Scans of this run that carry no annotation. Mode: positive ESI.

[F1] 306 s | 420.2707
mz = [130.975, 148.987, 179.016, 167.001, 331.943, 393.964, 211.124, 312.244, 133.006, 112.962, 119.983, 266.233, 413.974, 98.945]
height = [100, 62, 41, 28, 19, 17, 16, 14, 12, 12, 12, 11, 11, 10]

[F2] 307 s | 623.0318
mz = [540.004, 623.032, 477.985, 558.014, 475.989, 393.964, 455.983, 413.970, 415.966, 331.944, 351.951, 541.007, 289.931, 457.979]
height = [100, 82, 41, 33, 25, 25, 21, 15, 15, 13, 9, 9, 9, 7]

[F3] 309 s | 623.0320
mz = [540.004, 623.031, 477.985, 558.015, 475.989, 393.963, 455.982, 415.966, 413.970, 331.944, 541.006, 351.950, 289.931, 457.978]
height = [100, 82, 38, 34, 24, 23, 20, 15, 14, 12, 9, 9, 8, 6]

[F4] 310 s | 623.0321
mz = [540.003, 623.031, 477.985, 558.015, 393.963, 475.988, 455.982, 413.970, 331.943, 415.966, 351.951, 541.006, 289.931, 457.979]
height = [100, 80, 40, 33, 24, 24, 22, 16, 14, 14, 9, 9, 8, 7]

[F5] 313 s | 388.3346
mz = [283.250, 132.076, 284.254, 388.333, 114.063, 88.043, 150.088, 133.078, 285.261, 70.029, 95.053, 115.065, 85.068, 84.047]
height = [100, 81, 20, 13, 9, 7, 6, 5, 2, 2, 1, 1, 1, 1]

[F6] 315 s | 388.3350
mz = [283.251, 132.075, 284.252, 388.335, 114.062, 133.078, 150.088, 148.986, 88.042, 285.257, 130.974, 115.064, 203.092, 120.055]
height = [100, 57, 20, 15, 14, 7, 7, 7, 6, 5, 4, 4, 3, 3]

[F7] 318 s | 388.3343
mz = [283.250, 132.076, 225.026, 284.254, 114.062, 388.335, 223.044, 207.015, 299.050, 226.025, 150.088, 88.043, 167.033, 281.038]
height = [100, 67, 36, 23, 16, 15, 13, 9, 8, 7, 7, 6, 5, 4]

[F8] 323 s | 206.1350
mz = [105.040, 103.023, 106.043, 79.021, 130.976, 77.004, 104.028, 150.040]
height = [100, 17, 10, 9, 3, 3, 3, 3]

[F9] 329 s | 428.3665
mz = [309.267, 310.272, 428.365, 311.285, 155.057, 161.031, 228.959, 161.110]
height = [100, 30, 9, 6, 5, 4, 4, 4]

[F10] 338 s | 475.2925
mz = [251.031, 307.097, 363.163, 308.101, 364.165, 252.035, 473.337, 419.226, 365.172, 420.230, 325.108, 147.093, 253.038, 269.044]
height = [100, 74, 58, 20, 16, 11, 8, 4, 3, 3, 3, 2, 2, 1]

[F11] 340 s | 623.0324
mz = [540.004, 623.032, 477.985, 558.015, 475.989, 393.963, 455.983, 413.970, 415.967, 331.943, 541.006, 351.950, 289.930, 457.978]
height = [100, 80, 39, 31, 23, 21, 17, 15, 13, 10, 9, 8, 7, 6]

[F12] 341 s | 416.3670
mz = [311.283, 132.076, 312.286, 416.367, 114.063, 150.088, 251.032, 133.079, 88.044, 313.289, 307.098, 70.029, 283.251, 115.067]
height = [100, 79, 28, 21, 10, 8, 7, 7, 5, 3, 2, 2, 2, 1]

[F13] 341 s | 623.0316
mz = [540.003, 623.031, 477.985, 558.015, 475.990, 393.963, 455.982, 413.971, 415.966, 331.943, 351.951, 541.007, 289.931, 457.979]
height = [100, 74, 36, 34, 23, 22, 21, 16, 15, 11, 10, 9, 8, 5]

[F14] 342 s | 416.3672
mz = [311.283, 132.076, 312.286, 416.368, 114.063, 133.080, 251.033, 88.044, 150.088, 313.292, 283.248, 70.029, 115.066, 307.100]
height = [100, 73, 26, 22, 13, 7, 6, 5, 5, 3, 2, 2, 2, 2]

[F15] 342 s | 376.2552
mz = [145.077, 119.057, 159.094, 117.042, 86.027, 131.060, 146.080, 376.256, 120.060, 185.111, 160.096, 157.078, 130.051, 118.046]
height = [100, 75, 49, 26, 18, 17, 12, 10, 9, 8, 7, 6, 6, 5]

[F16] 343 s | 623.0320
mz = [540.004, 623.031, 477.985, 558.014, 393.964, 475.989, 455.982, 413.970, 331.943, 415.966, 541.006, 351.951, 289.930, 457.979]
height = [100, 79, 40, 34, 26, 23, 22, 16, 14, 14, 9, 9, 8, 7]

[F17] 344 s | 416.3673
mz = [311.283, 132.076, 312.287, 416.368, 114.063, 150.090, 133.081, 88.043, 251.027, 119.060, 175.098, 228.961, 97.070, 313.288]
height = [100, 77, 31, 15, 8, 7, 4, 4, 3, 2, 2, 2, 2, 1]

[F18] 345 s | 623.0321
mz = [540.003, 623.032, 477.985, 558.014, 393.963, 475.989, 455.982, 413.970, 415.966, 331.944, 541.006, 351.950, 289.930, 457.980]
height = [100, 80, 40, 35, 25, 24, 18, 15, 14, 12, 9, 9, 8, 6]

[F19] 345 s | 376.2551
mz = [145.076, 119.058, 159.094, 117.043, 131.059, 146.079, 86.028, 120.062, 160.096, 376.252, 129.044, 185.112, 171.096, 133.076]
height = [100, 78, 47, 21, 19, 15, 9, 8, 5, 5, 4, 4, 4, 4]

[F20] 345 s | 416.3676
mz = [311.283, 132.076, 312.286, 416.367, 114.063, 150.088, 133.078, 88.045, 313.292, 251.034, 121.073, 297.268, 228.960, 136.904]
height = [100, 90, 28, 15, 9, 7, 6, 4, 3, 3, 2, 2, 1, 1]

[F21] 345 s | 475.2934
mz = [251.031, 363.163, 307.097, 252.035, 308.102, 364.169, 419.234, 269.040, 381.178, 194.091, 309.101, 147.090, 189.063]
height = [100, 75, 70, 18, 16, 14, 5, 3, 3, 2, 2, 2, 2]

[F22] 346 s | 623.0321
mz = [540.004, 623.032, 477.985, 558.015, 393.963, 475.989, 455.982, 415.966, 413.970, 331.944, 351.951, 541.006, 289.930, 457.978]
height = [100, 68, 38, 32, 24, 23, 22, 16, 16, 13, 9, 9, 8, 7]

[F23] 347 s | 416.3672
mz = [311.282, 132.076, 312.287, 416.369, 114.063, 150.087, 88.043, 133.080, 313.291, 70.029, 132.048, 85.068, 251.027]
height = [100, 82, 28, 12, 10, 6, 6, 5, 3, 2, 2, 2, 2]

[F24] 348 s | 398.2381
mz = [398.237, 86.064, 119.056, 217.088]
height = [100, 17, 17, 14]

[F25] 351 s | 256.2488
mz = [256.249, 102.062, 88.043, 130.093, 95.052, 81.036, 83.054, 116.080, 172.149, 144.113, 148.987]
height = [100, 15, 7, 4, 4, 4, 4, 4, 3, 3, 2]

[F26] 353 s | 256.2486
mz = [256.248, 88.044, 102.061, 158.132, 74.026, 172.151, 200.180, 116.081, 85.032, 144.116, 130.095]
height = [100, 11, 9, 3, 3, 3, 2, 2, 2, 2, 2]

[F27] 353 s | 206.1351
mz = [105.040, 103.024, 79.021, 106.042, 122.072]
height = [100, 19, 12, 6, 3]

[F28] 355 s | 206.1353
mz = [105.040, 103.024, 106.043, 79.020, 118.037, 95.015, 105.014]
height = [100, 17, 12, 4, 4, 3, 3]

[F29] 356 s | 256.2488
mz = [256.248, 88.043, 102.062, 172.143, 130.098, 116.079, 130.976, 74.026]
height = [100, 15, 6, 3, 3, 3, 3, 2]

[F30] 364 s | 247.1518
mz = [124.060, 148.061, 120.052, 154.051, 165.092, 103.022, 121.056, 70.030, 149.062]
height = [100, 24, 19, 18, 8, 7, 5, 5, 5]

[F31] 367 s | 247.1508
mz = [124.059, 120.053, 154.049, 148.062, 98.028, 165.093, 107.030, 125.064, 217.116, 149.066]
height = [100, 25, 19, 15, 10, 8, 8, 7, 5, 4]

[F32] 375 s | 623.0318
mz = [540.004, 623.032, 477.985, 558.016, 393.963, 475.990, 455.982, 413.970, 415.965, 331.943, 351.951, 541.007, 289.931, 457.977]
height = [100, 74, 38, 33, 25, 23, 22, 16, 14, 12, 9, 8, 7, 7]

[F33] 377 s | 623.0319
mz = [540.004, 623.032, 477.985, 558.014, 475.990, 393.963, 455.983, 413.970, 331.944, 415.966, 351.951, 541.008, 289.931, 373.957]
height = [100, 71, 36, 34, 24, 24, 22, 15, 13, 12, 9, 8, 8, 5]

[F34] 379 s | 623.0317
mz = [540.004, 623.032, 477.985, 558.016, 475.990, 393.963, 455.983, 413.969, 415.966, 331.943, 351.949, 541.007, 457.979, 289.931]
height = [100, 80, 41, 35, 24, 22, 22, 16, 15, 14, 11, 9, 7, 7]

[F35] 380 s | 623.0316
mz = [540.004, 623.033, 477.985, 558.016, 393.964, 475.990, 455.983, 413.970, 415.968, 331.943, 351.951, 541.007, 289.931, 457.979]
height = [100, 69, 40, 34, 26, 22, 21, 17, 15, 14, 9, 9, 7, 6]

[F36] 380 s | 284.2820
mz = [284.281, 102.062, 88.044, 130.097, 97.070, 116.079, 107.056, 144.114, 125.070]
height = [100, 14, 7, 5, 4, 4, 3, 3, 3]

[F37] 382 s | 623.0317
mz = [540.004, 623.031, 477.986, 558.015, 475.989, 393.963, 455.983, 415.967, 413.971, 331.944, 351.951, 541.006, 289.930, 457.979]
height = [100, 79, 40, 35, 24, 23, 22, 14, 14, 12, 10, 9, 8, 7]

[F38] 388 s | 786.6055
mz = [184.052, 523.471, 524.473, 194.982, 525.478, 299.246, 185.056, 283.008, 786.604, 109.072, 95.055, 123.088, 137.108, 124.972]
height = [100, 54, 25, 13, 7, 6, 6, 5, 4, 3, 3, 3, 3, 3]

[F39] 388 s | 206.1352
mz = [105.040, 103.023, 79.020, 106.044, 104.030, 124.060, 148.062]
height = [100, 14, 11, 11, 4, 3, 2]

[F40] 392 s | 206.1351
mz = [105.040, 103.024, 79.021, 106.044, 95.017, 124.062, 118.038, 186.024, 102.064, 206.135]
height = [100, 15, 10, 10, 3, 3, 2, 2, 2, 2]

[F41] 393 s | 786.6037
mz = [184.053, 523.470, 524.472, 194.983, 185.055, 299.247, 786.609, 525.472, 86.065, 123.091, 97.071, 95.054, 300.252, 526.481]
height = [100, 53, 24, 11, 6, 5, 4, 3, 3, 3, 3, 3, 2, 2]

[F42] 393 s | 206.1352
mz = [105.040, 103.025, 106.043, 79.020, 77.005, 104.027, 124.064, 95.019, 132.053, 150.036]
height = [100, 18, 11, 8, 4, 2, 2, 2, 2, 2]

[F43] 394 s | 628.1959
mz = [355.061, 299.050, 223.046, 284.997, 225.026, 356.061, 359.019, 357.060, 300.051, 73.012, 286.995, 281.038, 625.035, 224.046]
height = [100, 64, 58, 53, 44, 41, 24, 18, 18, 12, 12, 12, 12, 11]

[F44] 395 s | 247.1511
mz = [124.060, 148.063, 120.054, 154.049, 98.029, 125.062, 107.032, 165.087]
height = [100, 31, 21, 16, 14, 13, 6, 5]

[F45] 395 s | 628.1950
mz = [355.061, 299.049, 284.997, 223.046, 356.060, 225.026, 359.021, 371.093, 357.060, 300.050, 625.035, 266.986, 167.034, 224.047]
height = [100, 83, 66, 52, 42, 38, 25, 23, 21, 17, 16, 15, 14, 14]

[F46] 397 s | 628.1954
mz = [355.061, 299.052, 223.046, 284.996, 356.063, 225.026, 359.019, 357.060, 300.052, 360.020, 167.031, 625.039, 281.039, 301.047]
height = [100, 62, 61, 54, 46, 42, 27, 23, 16, 16, 15, 15, 13, 12]

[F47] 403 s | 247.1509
mz = [124.059, 148.063, 120.052, 154.050, 107.030, 165.090, 125.062, 103.024, 172.091, 98.027, 70.029]
height = [100, 23, 13, 9, 7, 5, 5, 3, 3, 2, 2]

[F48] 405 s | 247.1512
mz = [124.060, 148.062, 125.062, 154.049, 120.053, 165.091, 98.029, 107.033, 83.029, 65.998, 185.044]
height = [100, 25, 10, 9, 8, 7, 6, 6, 2, 2, 2]

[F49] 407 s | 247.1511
mz = [124.059, 148.062, 154.050, 120.054, 165.092, 98.030, 107.031, 125.062, 172.090, 155.054, 153.044, 189.096, 103.022, 83.026]
height = [100, 35, 13, 12, 8, 8, 5, 5, 4, 4, 3, 3, 3, 2]

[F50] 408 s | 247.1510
mz = [124.059, 148.063, 120.052, 107.029, 154.048, 165.090, 83.029, 125.064, 98.027, 245.192, 65.997]
height = [100, 26, 19, 9, 6, 6, 5, 5, 5, 3, 2]

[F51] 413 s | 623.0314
mz = [540.004, 623.031, 477.985, 558.015, 393.963, 475.990, 455.983, 413.970, 415.967, 331.943, 541.006, 351.951, 289.931, 457.979]
height = [100, 73, 40, 33, 24, 22, 22, 15, 13, 12, 9, 8, 7, 6]

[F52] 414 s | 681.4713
mz = [509.454, 510.457, 123.089, 511.460, 95.055, 97.070, 285.229, 111.088, 109.072, 299.248, 355.062, 137.107, 359.018, 211.189]
height = [100, 33, 5, 5, 5, 5, 5, 5, 4, 4, 4, 3, 3, 3]

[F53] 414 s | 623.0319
mz = [540.004, 623.031, 477.985, 558.016, 393.964, 475.989, 455.983, 413.971, 415.967, 331.943, 351.951, 541.007, 457.980, 289.931]
height = [100, 76, 40, 33, 25, 25, 21, 17, 15, 13, 11, 9, 7, 7]

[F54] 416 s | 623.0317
mz = [540.004, 623.031, 477.985, 558.015, 475.989, 393.963, 455.983, 413.970, 415.966, 331.943, 351.950, 541.006, 289.930, 457.979]
height = [100, 74, 39, 34, 28, 25, 23, 16, 15, 13, 10, 9, 8, 8]

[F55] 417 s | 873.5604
mz = [873.559, 194.983, 711.504, 509.453, 703.455, 704.451, 712.503, 725.438]
height = [100, 4, 3, 2, 1, 1, 1, 1]

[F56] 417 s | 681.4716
mz = [509.453, 510.457, 511.458, 95.054, 123.089, 285.230, 111.089, 137.107, 109.072, 495.259, 299.244, 551.325, 211.188, 607.389]
height = [100, 37, 8, 7, 7, 4, 4, 4, 4, 4, 3, 3, 3, 3]

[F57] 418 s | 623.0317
mz = [540.004, 623.032, 477.985, 558.016, 475.989, 393.963, 455.982, 413.970, 415.966, 331.943, 351.951, 541.006, 289.930, 457.980]
height = [100, 80, 40, 33, 26, 26, 20, 16, 15, 13, 10, 9, 8, 7]

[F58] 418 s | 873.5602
mz = [873.558, 194.983, 703.452, 509.453, 711.504, 704.457, 712.501, 510.461, 374.257, 387.266, 495.437, 705.460, 388.274, 725.425]
height = [100, 5, 4, 2, 2, 1, 1, 1, 1, 1, 1, 1, 1, 1]

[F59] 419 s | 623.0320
mz = [540.004, 623.032, 477.985, 558.015, 393.964, 475.990, 455.983, 413.971, 415.965, 331.944, 351.951, 541.005, 289.931, 457.978]
height = [100, 78, 40, 31, 23, 23, 21, 15, 14, 14, 9, 9, 8, 6]

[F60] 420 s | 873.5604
mz = [873.559, 194.983, 703.454, 711.498, 509.453, 510.461, 704.460, 712.504, 725.435, 195.985, 726.436, 299.051]
height = [100, 9, 3, 3, 3, 1, 1, 1, 1, 1, 1, 1]

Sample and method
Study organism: Skin microbe isolates
Instrument: impact HD
Setting: human skin isolate
Material: culture extract of skin isolate
Extract: SPE HLB, 100% MeOH elution
Medium: TSB
Study: Human Skin Microbiome Isolates
Repository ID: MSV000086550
